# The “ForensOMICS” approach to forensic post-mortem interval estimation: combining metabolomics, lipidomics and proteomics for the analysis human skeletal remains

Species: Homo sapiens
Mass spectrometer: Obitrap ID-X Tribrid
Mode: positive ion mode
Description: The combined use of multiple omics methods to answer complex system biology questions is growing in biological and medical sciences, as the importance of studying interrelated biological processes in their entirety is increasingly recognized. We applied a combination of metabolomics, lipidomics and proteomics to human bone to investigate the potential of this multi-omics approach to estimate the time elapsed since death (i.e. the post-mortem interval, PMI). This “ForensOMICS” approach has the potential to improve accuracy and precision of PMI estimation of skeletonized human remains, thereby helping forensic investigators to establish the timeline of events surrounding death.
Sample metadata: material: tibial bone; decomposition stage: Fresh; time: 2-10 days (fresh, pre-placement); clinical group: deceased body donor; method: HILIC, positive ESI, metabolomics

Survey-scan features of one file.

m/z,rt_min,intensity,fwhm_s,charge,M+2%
420.306,2.96,9.9e4,3,-,-
308.121,2.96,7.5e4,4,-,-
641.405,2.96,6.9e4,10,-,-
130.162,2.96,5.3e4,6,-,-
952.588,2.96,5.1e4,7,-,-
640.403,2.97,2.3e5,8,3,-
365.143,2.97,1.4e5,4,-,-
343.161,2.97,1.4e5,5,-,-
160.096,2.97,1.4e5,5,-,-
286.139,2.97,1.3e5,4,-,-
612.055,2.97,1.2e5,5,-,-
254.113,2.97,8.2e4,6,-,-
407.311,2.97,8.0e4,4,-,-
308.157,2.97,6.6e4,7,-,-
324.152,2.97,5.6e4,4,-,-
302.170,2.97,4.8e4,5,-,-
286.175,2.98,9.4e4,6,-,-
242.174,2.98,5.1e4,6,-,-
300.154,2.99,1.2e5,4,-,-
296.134,2.99,5.8e4,2,-,-
322.137,2.99,5.1e4,4,-,-
324.116,2.99,4.8e4,6,-,-
267.131,3.00,3.3e5,4,1,-
279.131,3.00,6.1e4,3,-,-
225.123,3.02,2.4e5,3,-,-
242.149,3.02,2.1e5,4,-,-
197.128,3.02,1.8e5,4,-,-
655.078,3.02,1.8e5,7,3,-
669.754,3.02,1.3e5,5,3,-
214.118,3.02,1.1e5,4,-,-
257.149,3.02,8.3e4,5,-,-
483.292,3.02,6.8e4,2,-,-
951.587,3.02,6.2e4,5,2,-
274.201,3.02,5.8e4,3,-,-
264.131,3.02,5.7e4,4,-,-
321.153,3.03,5.8e4,4,-,-
406.205,3.03,5.2e4,6,-,-
699.104,3.03,4.9e4,8,3,-
387.187,3.03,4.7e4,5,-,-
167.079,3.04,3.3e5,3,-,-
684.429,3.04,6.4e4,6,3,-
409.169,3.04,5.8e4,4,-,-
243.170,3.05,2.4e5,5,1,-
471.795,3.05,2.0e5,2,-,-
156.113,3.05,1.9e5,5,-,-
641.071,3.05,1.5e5,9,-,-
512.821,3.05,1.0e5,2,-,-
286.200,3.05,9.7e4,5,-,-
259.164,3.05,8.9e4,3,-,-
301.150,3.05,8.5e4,6,-,-
594.945,3.05,8.4e4,5,-,-
529.087,3.05,6.0e4,4,-,-
131.117,3.05,6.0e4,2,-,-
227.102,3.05,5.9e4,5,-,-
636.444,3.05,5.8e4,11,-,-
166.097,3.05,5.5e4,3,-,-
313.211,3.05,4.7e4,4,-,-
323.132,3.06,1.1e5,5,-,-
116.070,3.06,9.3e4,6,-,-
425.311,3.06,6.7e4,16,-,-
122.096,3.07,6.4e4,5,-,-
371.327,3.08,1.7e5,5,1,-
420.221,3.09,1.0e5,5,-,-
449.200,3.09,9.6e4,6,-,-
398.239,3.09,8.6e4,5,-,-
325.186,3.10,2.9e5,4,1,-
154.097,3.10,2.3e5,4,-,-
622.363,3.10,1.7e5,4,1,-
230.174,3.10,1.4e5,5,-,-
401.203,3.10,1.4e5,5,-,-
211.107,3.10,1.3e5,4,-,-
775.984,3.10,1.3e5,3,-,-
666.389,3.10,1.2e5,4,-,-
355.197,3.10,1.1e5,4,-,-
367.197,3.10,1.1e5,8,-,-
687.932,3.10,1.0e5,3,-,-
335.132,3.10,1.0e5,4,-,-
472.276,3.10,1.0e5,5,-,-
797.496,3.10,9.8e4,2,-,-
394.206,3.10,9.8e4,4,-,-
703.573,3.10,9.2e4,7,-,-
372.224,3.10,9.0e4,4,-,-
710.415,3.10,8.7e4,4,-,-
395.191,3.10,8.0e4,5,-,-
383.240,3.10,7.7e4,2,-,-
449.239,3.10,7.5e4,4,-,-
841.521,3.10,7.3e4,4,-,-
753.971,3.10,7.3e4,5,-,-
229.190,3.10,7.3e4,3,-,-
423.185,3.10,7.0e4,8,-,-
322.137,3.10,6.8e4,5,-,-
312.154,3.10,5.8e4,11,-,-
217.154,3.10,5.8e4,4,-,-
296.123,3.10,5.0e4,4,-,-
245.149,3.10,4.9e4,5,-,-
300.155,3.11,3.4e5,4,1,-
471.795,3.11,2.9e5,2,-,-
534.311,3.11,2.6e5,5,1,-
578.337,3.11,2.0e5,5,1,-
127.123,3.11,1.7e5,4,-,-
313.150,3.11,1.3e5,4,-,-
421.205,3.11,1.1e5,5,-,-
140.070,3.11,7.3e4,5,-,-
269.112,3.11,6.9e4,4,-,-
136.112,3.11,6.8e4,5,-,-
310.137,3.11,6.6e4,14,-,-
408.251,3.11,6.1e4,6,-,-
167.081,3.11,5.6e4,5,-,-
754.441,3.11,5.4e4,3,-,-
112.075,3.11,5.1e4,5,-,-
132.101,3.11,5.0e4,6,-,-
288.191,3.12,2.3e5,3,-,-
399.223,3.12,1.8e5,4,-,-
197.128,3.12,1.7e5,4,-,-
771.349,3.12,1.6e5,4,1,-
270.144,3.12,1.4e5,8,-,-
523.215,3.12,1.2e5,3,-,-
309.153,3.12,1.2e5,6,-,-
153.065,3.12,1.2e5,4,-,-
281.089,3.12,1.1e5,4,-,-
991.493,3.12,1.0e5,3,1,-
727.386,3.12,8.3e4,3,-,-
313.186,3.12,6.7e4,5,-,-
157.097,3.12,5.9e4,7,-,-
530.317,3.12,5.4e4,3,-,-
328.186,3.12,5.4e4,13,-,-
268.165,3.12,4.8e4,3,-,-
173.092,3.12,4.7e4,5,-,-
749.367,3.13,2.4e5,4,1,-
296.160,3.13,1.3e5,5,-,-
335.168,3.13,1.1e5,5,-,-
484.276,3.13,5.8e4,5,-,-
490.285,3.13,3.2e5,6,1,-
306.105,3.13,1.6e5,5,-,-
192.138,3.13,8.8e4,8,-,-
110.060,3.13,6.1e4,6,-,-
201.975,3.13,5.3e4,7,-,-
273.084,3.13,5.1e4,5,-,-
529.223,3.14,1.5e5,6,-,-
184.108,3.14,8.5e4,4,-,-
115.086,3.14,8.4e4,4,-,-
419.315,3.14,8.4e4,8,-,-
185.092,3.14,6.8e4,6,-,-
158.081,3.14,5.2e4,8,-,-
329.181,3.14,5.0e4,4,-,-
224.100,3.15,2.5e5,5,-,-
181.058,3.16,2.5e5,4,-,-
204.134,3.16,7.1e4,3,-,-
287.097,3.16,4.9e4,12,-,-
299.171,3.17,1.5e5,4,-,-
336.152,3.17,1.1e5,8,-,-
430.264,3.17,8.9e4,9,-,-
350.093,3.17,7.5e4,8,-,-
393.311,3.17,7.3e4,3,-,-
315.165,3.17,7.1e4,4,-,-
452.277,3.17,7.0e4,7,2,-
383.229,3.17,5.7e4,5,-,-
231.097,3.17,4.9e4,8,-,-
302.134,3.18,2.3e5,4,-,-
324.116,3.18,2.2e5,4,-,-
314.170,3.18,2.0e5,6,-,-
292.211,3.18,1.6e5,5,-,-
385.208,3.18,1.5e5,8,-,-
474.290,3.18,1.2e5,5,2,-
580.428,3.18,1.2e5,8,-,-
496.303,3.18,1.1e5,3,2,-
128.070,3.18,9.7e4,5,-,-
483.877,3.18,8.9e4,5,-,-
924.137,3.18,7.8e4,6,-,-
178.122,3.18,7.5e4,5,-,-
815.075,3.18,7.5e4,2,-,-
773.616,3.18,7.3e4,14,-,-
213.170,3.18,7.1e4,2,-,-
411.296,3.18,7.0e4,6,-,-
708.510,3.18,6.8e4,6,-,-
183.112,3.18,5.9e4,6,-,-
384.224,3.18,5.8e4,7,-,-
115.123,3.18,5.7e4,4,-,-
327.165,3.18,5.6e4,8,-,-
359.228,3.18,5.5e4,4,-,-
211.144,3.18,5.4e4,6,-,-
347.192,3.18,5.4e4,3,-,-
612.425,3.18,5.3e4,22,-,-
239.138,3.18,5.1e4,5,-,-
287.171,3.18,5.1e4,8,-,-
269.160,3.18,4.9e4,3,-,-
130.133,3.18,4.9e4,3,-,-
518.316,3.19,8.0e4,5,-,-
240.134,3.19,7.9e4,6,-,-
127.050,3.20,1.2e5,5,-,-
666.130,3.20,4.9e4,4,-,-
540.329,3.22,5.9e4,6,-,-
288.155,3.22,5.9e4,12,-,-
363.162,3.23,2.5e5,3,-,-
341.180,3.23,2.1e5,5,-,-
386.239,3.23,1.1e5,4,-,-
407.189,3.23,1.0e5,8,-,-
380.190,3.23,6.4e4,4,-,-
350.132,3.23,5.8e4,4,-,-
562.342,3.23,5.5e4,9,-,-
160.096,3.24,9.6e4,12,-,-
128.143,3.24,8.9e4,5,-,-
352.231,3.24,7.6e4,4,-,-
265.115,3.25,1.5e5,5,-,-
245.185,3.25,8.7e4,5,-,-
169.033,3.25,6.7e4,4,-,-
328.150,3.25,5.5e4,5,-,-
228.134,3.26,1.4e5,5,-,-
211.107,3.26,1.3e5,6,-,-
564.265,3.26,1.0e5,5,1,-
153.065,3.26,9.8e4,5,-,-
250.116,3.27,2.5e5,5,-,-
140.070,3.27,7.0e4,6,-,-
297.154,3.28,2.3e5,5,1,-
314.180,3.28,2.1e5,5,1,-
449.211,3.28,1.6e5,3,1,-
252.074,3.28,1.5e5,4,-,-
259.176,3.28,1.4e5,5,-,-
196.108,3.28,7.0e4,5,-,-
498.255,3.28,5.7e4,7,-,-
319.135,3.29,2.5e5,6,1,-
342.212,3.29,7.6e4,6,-,-
179.130,3.29,5.2e4,4,-,-
338.131,3.30,1.1e5,6,-,-
316.150,3.30,1.0e5,5,-,-
436.180,3.31,8.5e4,5,-,-
414.198,3.31,5.7e4,5,-,-
127.058,3.31,4.8e4,14,-,-
173.459,3.32,1.1e5,11,-,-
224.100,3.32,8.5e4,5,-,-
308.157,3.32,6.1e4,5,-,-
414.321,3.32,5.5e4,6,-,-
243.181,3.33,7.2e4,4,-,-
248.100,3.33,6.0e4,4,-,-
306.144,3.34,6.3e4,4,-,-
264.095,3.34,6.2e4,3,-,-
198.123,3.34,5.0e4,5,-,-
173.461,3.34,4.9e4,5,-,-
253.127,3.35,2.5e5,5,1,-
712.506,3.35,2.0e5,2,-,-
298.185,3.35,2.0e5,6,-,-
592.752,3.35,1.4e5,13,3,-
321.152,3.35,1.3e5,5,-,-
553.724,3.35,1.2e5,13,3,-
539.048,3.35,1.2e5,9,-,-
397.280,3.35,1.1e5,6,-,-
534.386,3.35,9.4e4,3,-,-
583.409,3.35,8.7e4,7,-,-
614.482,3.35,7.1e4,3,-,-
299.171,3.35,6.7e4,5,-,-
538.344,3.35,6.2e4,3,-,-
668.982,3.35,6.2e4,12,-,-
708.509,3.35,5.7e4,10,-,-
282.144,3.35,5.5e4,5,-,-
550.919,3.35,5.4e4,10,-,-
148.112,3.35,5.4e4,5,-,-
672.409,3.35,5.3e4,11,-,-
602.943,3.35,5.3e4,9,-,-
240.231,3.35,5.1e4,6,-,-
190.097,3.35,4.8e4,3,-,-
270.154,3.35,4.7e4,5,-,-
156.113,3.35,1.1e5,5,-,-
151.061,3.38,5.3e4,4,-,-
623.953,3.39,3.3e5,18,2,-
733.516,3.39,3.2e5,9,2,-
535.900,3.39,2.3e5,10,2,-
835.584,3.39,2.0e5,5,2,-
858.098,3.39,1.7e5,5,2,-
142.122,3.39,1.7e5,3,-,-
578.077,3.39,1.7e5,6,3,-
860.664,3.39,1.7e5,9,1,-
948.716,3.39,1.5e5,9,-,-
327.200,3.39,1.4e5,3,-,-
304.299,3.39,1.4e5,16,-,-
992.743,3.39,1.4e5,6,1,-
397.208,3.39,1.3e5,3,-,-
534.051,3.39,1.3e5,3,-,-
687.430,3.39,1.3e5,2,2,-
355.161,3.39,1.3e5,3,-,-
592.418,3.39,1.3e5,10,-,-
821.568,3.39,1.2e5,3,2,-
920.685,3.39,1.0e5,3,-,-
832.633,3.39,9.3e4,6,1,-
749.036,3.39,9.1e4,7,-,-
568.733,3.39,9.0e4,11,3,-
844.082,3.39,9.0e4,3,2,-
640.534,3.39,8.6e4,9,-,-
469.360,3.39,8.6e4,29,2,-
254.159,3.39,8.3e4,3,-,-
552.482,3.39,8.2e4,18,-,-
555.352,3.39,8.0e4,6,-,-
483.877,3.39,7.7e4,8,-,-
524.707,3.39,7.5e4,3,-,-
616.958,3.39,7.5e4,3,-,-
964.711,3.39,7.5e4,16,-,-
583.074,3.39,7.4e4,4,-,-
371.227,3.39,6.8e4,6,-,-
700.555,3.39,6.7e4,24,-,-
332.330,3.39,6.6e4,3,-,-
305.156,3.39,6.3e4,5,-,-
424.363,3.39,6.3e4,13,-,-
408.368,3.39,6.0e4,6,-,-
695.481,3.39,5.9e4,5,-,-
419.190,3.39,5.8e4,5,-,-
480.425,3.39,5.7e4,9,-,-
468.389,3.39,5.7e4,10,-,-
554.392,3.39,5.6e4,19,-,-
377.326,3.39,5.3e4,6,-,-
716.434,3.39,5.3e4,3,-,-
520.331,3.40,3.2e5,6,1,-
813.571,3.40,3.0e5,6,2,-
564.357,3.40,2.8e5,3,1,-
777.542,3.40,2.4e5,9,2,-
548.392,3.40,2.3e5,6,3,-
904.690,3.40,2.0e5,6,1,-
799.555,3.40,1.9e5,6,2,-
455.261,3.40,1.7e5,3,-,-
563.402,3.40,1.7e5,9,-,-
608.384,3.40,1.7e5,3,1,-
816.638,3.40,1.6e5,18,1,-
728.586,3.40,1.6e5,3,1,-
721.505,3.40,1.6e5,4,1,-
482.404,3.40,1.5e5,5,1,-
772.612,3.40,1.5e5,6,-,-
539.383,3.40,1.5e5,2,-,-
102.127,3.40,1.5e5,5,-,-
491.875,3.40,1.5e5,2,2,-
684.560,3.40,1.3e5,3,-,-
607.428,3.40,1.2e5,3,3,-
696.436,3.40,1.2e5,3,1,-
901.622,3.40,1.2e5,3,1,-
879.609,3.40,1.2e5,3,2,-
709.444,3.40,1.2e5,3,-,-
526.430,3.40,1.2e5,6,1,-
209.101,3.40,1.1e5,3,-,-
876.659,3.40,1.1e5,6,1,-
570.456,3.40,1.1e5,3,-,-
621.769,3.40,1.1e5,12,-,-
596.508,3.40,1.1e5,3,1,-
788.607,3.40,1.1e5,5,1,-
727.023,3.40,9.9e4,6,-,-
753.470,3.40,9.8e4,2,-,-
185.092,3.40,9.5e4,10,-,-
612.503,3.40,9.2e4,3,-,-
194.117,3.40,9.2e4,41,-,-
512.415,3.40,8.9e4,3,-,-
744.581,3.40,8.7e4,6,1,-
508.456,3.40,8.3e4,13,-,-
636.779,3.40,7.9e4,11,3,-
622.440,3.40,7.7e4,3,-,-
384.224,3.40,7.7e4,6,-,-
511.326,3.40,7.7e4,3,-,-
524.451,3.40,7.5e4,8,-,-
401.262,3.40,7.2e4,6,-,-
496.420,3.40,7.2e4,4,-,-
887.608,3.40,6.8e4,3,2,-
713.007,3.40,6.8e4,2,-,-
540.446,3.40,6.8e4,3,-,-
626.062,3.40,6.7e4,4,-,-
598.084,3.40,6.7e4,9,-,-
467.300,3.40,6.6e4,7,-,-
508.993,3.40,6.5e4,3,-,-
923.635,3.40,6.4e4,9,-,-
340.186,3.40,6.4e4,9,-,-
458.260,3.40,6.3e4,6,-,-
865.595,3.40,6.3e4,3,2,-
464.430,3.40,6.3e4,3,-,-
556.440,3.40,5.7e4,9,-,-
580.930,3.40,5.6e4,2,-,-
848.513,3.40,5.1e4,5,-,-
665.795,3.40,4.9e4,11,3,-
398.239,3.40,4.8e4,2,-,-
543.338,3.40,4.8e4,6,2,-
268.090,3.41,6.2e4,5,-,-
250.116,3.42,8.2e4,5,-,-
228.134,3.43,9.2e4,5,-,-
139.049,3.44,1.2e5,3,-,-
115.086,3.44,7.6e4,6,-,-
231.170,3.45,1.9e5,5,-,-
272.160,3.45,1.8e5,5,-,-
607.094,3.45,1.5e5,3,-,-
294.142,3.45,1.4e5,5,-,-
266.111,3.45,1.1e5,4,-,-
328.150,3.45,1.1e5,7,-,-
636.444,3.45,8.6e4,2,-,-
167.081,3.45,8.5e4,5,-,-
506.392,3.45,8.5e4,8,-,-
612.759,3.45,7.5e4,7,-,-
144.101,3.45,6.6e4,5,-,-
372.249,3.45,6.0e4,3,-,-
539.717,3.45,5.3e4,3,-,-
184.108,3.46,6.4e4,7,-,-
114.055,3.47,5.6e4,6,-,-
118.122,3.48,2.9e5,4,-,-
210.084,3.48,2.5e5,4,-,-
655.879,3.48,7.7e4,4,-,-
131.081,3.48,5.8e4,6,-,-
309.081,3.48,5.3e4,5,-,-
248.091,3.49,1.2e5,5,-,-
130.049,3.50,2.3e5,5,-,-
